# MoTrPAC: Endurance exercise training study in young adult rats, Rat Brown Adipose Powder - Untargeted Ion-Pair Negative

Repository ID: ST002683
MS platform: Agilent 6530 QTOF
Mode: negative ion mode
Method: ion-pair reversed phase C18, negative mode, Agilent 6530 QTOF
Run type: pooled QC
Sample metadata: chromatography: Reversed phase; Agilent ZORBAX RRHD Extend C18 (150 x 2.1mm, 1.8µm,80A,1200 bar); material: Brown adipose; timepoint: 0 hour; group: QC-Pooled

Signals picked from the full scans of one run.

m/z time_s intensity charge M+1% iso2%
437.144 965 7.7e3 1 20 43
425.189 965 5.0e3 1 19 -
811.678 965 4.4e3 1 49 -
501.245 965 2.6e3 - - -
630.387 965 2.2e3 - - -
504.217 966 3.1e3 - - -
507.191 966 2.5e3 - - -
611.368 967 8.1e3 - - -
612.360 967 4.8e3 - - -
608.392 967 4.7e3 1 43 -
549.343 967 4.2e3 1 43 -
434.169 967 2.7e3 - - -
1051.516 968 2.8e3 1 46 -
1180.194 969 1.1e4 1 36 -
559.470 969 5.5e3 1 30 -
537.489 970 5.9e3 1 43 -
669.461 971 5.3e3 - - -
732.454 971 4.6e3 1 49 22
495.302 971 2.3e3 - - -
416.242 972 9.1e3 1 29 -
413.268 972 6.4e3 1 34 -
854.629 972 4.4e3 1 65 -
611.543 972 4.2e3 1 57 -
886.612 972 3.8e3 1 52 22
613.528 972 2.2e3 1 54 -
667.490 973 1.1e4 1 43 -
463.160 973 1.0e4 1 24 40
445.255 973 9.4e3 1 31 -
670.463 973 8.7e3 1 44 12
451.205 973 6.7e3 - - -
889.725 973 4.8e3 1 72 20
530.232 973 4.0e3 1 23 -
889.589 973 3.5e3 1 63 -
533.206 973 2.9e3 - - -
527.258 973 2.7e3 - - -
717.504 973 2.2e3 - - -
752.467 973 2.1e3 1 54 -
494.326 974 3.2e3 - - -
771.479 974 3.1e3 1 58 -
460.185 974 2.3e3 1 31 -
495.308 975 2.4e3 - - -
597.395 976 2.5e3 - - -
804.224 977 6.0e3 1 23 -
549.292 978 9.0e3 1 31 -
634.270 978 6.1e3 1 30 -
719.248 978 5.6e3 1 36 -
578.351 978 4.4e3 - - -
889.203 978 4.3e3 1 29 -
974.180 978 3.8e3 1 35 -
1144.136 978 2.5e3 1 30 -
1059.158 978 2.3e3 1 40 -
231.944 979 6.0e3 - - -
373.296 980 3.9e3 - - -
589.390 980 3.4e3 - - -
401.899 981 1.1e4 - - -
130.945 981 4.5e3 - - -
569.359 982 3.8e3 - - -
1039.231 982 2.3e3 - - -
494.315 983 4.1e3 - - -
492.321 983 4.1e3 - - -
708.328 984 3.4e3 - - -
391.293 984 2.4e3 - - -
445.369 985 1.0e4 1 37 9
604.365 985 3.5e3 - - -
1081.720 986 1.1e4 - - -
443.248 986 3.8e3 1 42 -
444.317 986 3.7e3 - - -
953.041 986 3.4e3 - - -
769.323 986 2.3e3 1 49 -
506.244 986 2.1e3 1 41 -
596.393 987 7.0e3 1 33 14
392.242 987 5.3e3 1 30 -
467.287 987 4.0e3 - - -
386.327 987 3.7e3 1 22 -
854.300 987 3.2e3 1 42 -
1024.255 987 2.8e3 - - -
939.278 987 2.3e3 1 47 -
468.288 987 2.2e3 - - -
389.267 988 5.2e3 1 31 -
684.346 988 3.6e3 1 42 -
494.328 988 2.9e3 - - -
665.095 988 2.3e3 - - -
954.255 988 2.2e3 - - -
1038.019 989 3.4e3 - - -
1166.697 990 1.0e4 - - -
396.147 991 4.5e3 - - -
357.281 991 3.4e3 1 34 -
861.503 991 2.5e3 - - -
351.252 992 4.5e3 - - -
354.226 992 3.9e3 - - -
481.124 992 2.8e3 - - -
445.370 995 3.0e3 - - -
980.435 995 2.4e3 1 42 -
851.541 996 8.1e3 1 41 16
571.373 996 4.9e3 1 28 -
748.487 996 3.4e3 1 43 -
772.514 996 2.4e3 1 66 -
848.563 997 2.8e3 - - -
716.460 997 2.4e3 1 42 -
459.329 998 4.4e3 1 49 -
936.519 998 3.5e3 - - -
295.265 999 1.1e4 1 30 -
572.312 1000 2.8e3 1 52 32
1189.443 1001 7.8e3 - - -
415.324 1006 2.9e3 - - -
544.281 1007 5.5e3 1 38 24
843.579 1007 2.9e3 - - -
333.280 1009 5.8e3 1 26 -
721.314 1010 7.7e3 1 40 -
806.292 1010 6.8e3 1 41 -
891.269 1010 5.6e3 1 42 -
976.247 1010 4.7e3 1 32 -
1061.224 1010 3.0e3 1 39 -
1146.201 1010 2.7e3 1 33 -
633.362 1010 2.5e3 1 47 -
352.246 1011 2.3e3 - - -
580.382 1012 3.1e3 - - -
368.242 1012 2.6e3 - - -
494.328 1012 2.3e3 - - -
877.556 1012 2.1e3 1 57 -
640.371 1015 1.1e4 1 44 -
610.409 1015 3.0e3 1 50 -
577.375 1016 8.2e3 1 36 11
613.384 1016 7.3e3 - - -
847.521 1016 7.1e3 - - -
484.277 1016 3.7e3 1 40 -
662.354 1016 2.3e3 1 48 -
847.565 1017 4.4e3 - - -
463.290 1022 6.4e3 1 31 -
671.522 1023 9.6e3 1 43 -
923.507 1023 9.1e3 1 56 23
465.176 1023 8.2e3 1 22 43
453.220 1023 7.6e3 1 19 -
613.560 1023 5.7e3 1 39 -
674.497 1023 5.1e3 1 54 -
895.772 1023 4.4e3 1 69 -
359.296 1023 3.9e3 1 27 -
532.248 1023 3.1e3 - - -
983.817 1023 2.8e3 1 88 -
535.224 1023 2.8e3 - - -
945.490 1023 2.8e3 - - -
447.271 1024 1.0e4 1 29 -
1190.447 1024 3.7e3 - - -
466.179 1024 2.3e3 - - -
935.515 1025 9.3e3 - - -
1029.875 1025 3.3e3 1 93 58
1012.862 1025 2.8e3 1 65 29
933.503 1025 2.6e3 - - -
626.548 1026 2.4e3 1 46 -
615.534 1028 4.9e3 1 54 -
593.552 1028 4.7e3 1 43 -
572.312 1029 4.1e3 1 37 29
1011.859 1029 3.9e3 - - -
564.346 1029 2.7e3 1 60 -
977.913 1030 9.2e3 1 86 34
619.568 1030 2.9e3 - - -
792.522 1030 2.7e3 - - -
476.262 1030 2.3e3 - - -
473.287 1030 2.2e3 - - -
751.547 1030 2.2e3 - - -
668.404 1031 4.8e3 1 52 -
280.159 1031 4.6e3 1 14 -
605.407 1031 2.6e3 - - -
491.192 1031 2.2e3 - - -
1104.466 1032 1.1e4 1 49 -
729.646 1032 6.6e3 - - -
62.988 1034 2.3e3 - - -
141.017 1035 3.2e3 - - -
409.311 1036 8.1e3 1 42 -
945.489 1036 5.1e3 - - -
494.299 1036 4.7e3 - - -
446.332 1037 4.5e3 1 37 -
885.614 1037 4.1e3 - - -
860.592 1037 2.3e3 - - -
463.289 1038 1.0e4 1 37 -
606.379 1038 1.0e4 1 39 -
684.397 1038 7.5e3 1 37 -
621.400 1038 4.9e3 1 37 -
373.312 1038 2.9e3 - - -
590.445 1038 2.7e3 - - -
747.567 1039 2.4e3 - - -
958.632 1040 3.3e3 - - -
477.309 1040 2.8e3 - - -
472.347 1041 6.9e3 1 31 -
756.518 1041 2.9e3 - - -
494.329 1041 2.2e3 - - -
652.597 1042 4.7e3 - - -
819.633 1042 3.2e3 - - -
794.574 1042 2.6e3 - - -
495.305 1042 2.2e3 - - -
840.577 1043 3.9e3 - - -
860.549 1043 2.9e3 - - -
803.615 1044 2.9e3 - - -
881.637 1046 6.2e3 - - -
859.550 1046 5.0e3 - - -
879.575 1046 4.2e3 - - -
955.656 1046 2.7e3 - - -
887.581 1046 2.6e3 - - -
820.556 1047 7.5e3 - - -
956.639 1047 5.2e3 - - -
781.563 1047 2.3e3 - - -
836.550 1047 2.2e3 - - -
861.568 1048 4.1e3 - - -
705.574 1048 3.9e3 - - -
670.630 1048 3.5e3 - - -
841.572 1048 3.0e3 - - -
839.489 1048 2.9e3 - - -
940.611 1048 2.7e3 - - -
783.552 1049 2.3e3 - - -
